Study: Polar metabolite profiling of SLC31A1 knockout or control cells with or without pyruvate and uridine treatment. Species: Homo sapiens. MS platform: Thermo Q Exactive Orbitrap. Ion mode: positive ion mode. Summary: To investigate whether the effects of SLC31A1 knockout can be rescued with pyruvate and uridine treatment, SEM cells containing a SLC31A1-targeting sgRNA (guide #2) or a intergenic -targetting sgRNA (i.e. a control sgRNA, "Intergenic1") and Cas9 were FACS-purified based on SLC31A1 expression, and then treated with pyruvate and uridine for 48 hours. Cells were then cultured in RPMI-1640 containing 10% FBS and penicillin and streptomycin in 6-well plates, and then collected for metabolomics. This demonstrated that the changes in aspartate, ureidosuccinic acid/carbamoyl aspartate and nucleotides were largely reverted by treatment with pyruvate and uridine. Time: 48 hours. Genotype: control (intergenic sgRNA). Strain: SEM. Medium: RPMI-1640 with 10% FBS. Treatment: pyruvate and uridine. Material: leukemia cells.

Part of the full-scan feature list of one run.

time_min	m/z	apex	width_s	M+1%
10.02	197.044	7.8e4	30	-
10.02	184.057	7.0e4	19	-
10.02	422.127	6.0e4	39	-
10.02	412.107	5.9e4	21	-
10.02	75.055	4.9e4	41	-
10.02	169.061	4.3e4	12	-
10.02	487.139	4.2e4	13	-
10.04	322.076	3.6e5	28	17
10.04	325.075	2.5e5	24	-
10.04	224.076	1.3e5	66	-
10.04	307.076	1.3e5	21	-
10.04	190.107	1.0e5	390	-
10.04	490.139	9.6e4	15	-
10.04	351.042	9.1e4	11	-
10.04	396.112	8.2e4	86	-
10.04	404.128	6.3e4	42	-
10.04	444.378	5.5e4	29	-
10.04	290.268	5.0e4	12	-
10.07	184.005	1.7e5	16	-
10.07	414.075	1.3e5	15	-
10.07	244.045	1.0e5	11	-
10.07	481.098	7.8e4	15	-
10.07	377.117	5.4e4	47	-
10.07	234.061	5.3e4	48	-
10.07	521.112	3.9e4	20	-
10.09	338.118	2.1e5	63	-
10.09	226.056	1.5e5	9	-
10.09	88.112	8.2e4	115	-
10.09	95.060	6.2e4	33	-
10.09	420.084	5.5e4	18	-
10.09	416.138	4.6e4	32	-
10.09	290.098	4.5e4	21	-
10.09	113.071	4.4e4	18	-
10.12	324.091	3.4e5	36	-
10.12	249.045	2.5e5	14	-
10.12	296.097	2.3e5	72	-
10.12	206.066	1.3e5	20	-
10.12	439.019	8.9e4	11	-
10.12	187.071	8.8e4	12	-
10.12	386.118	7.2e4	18	-
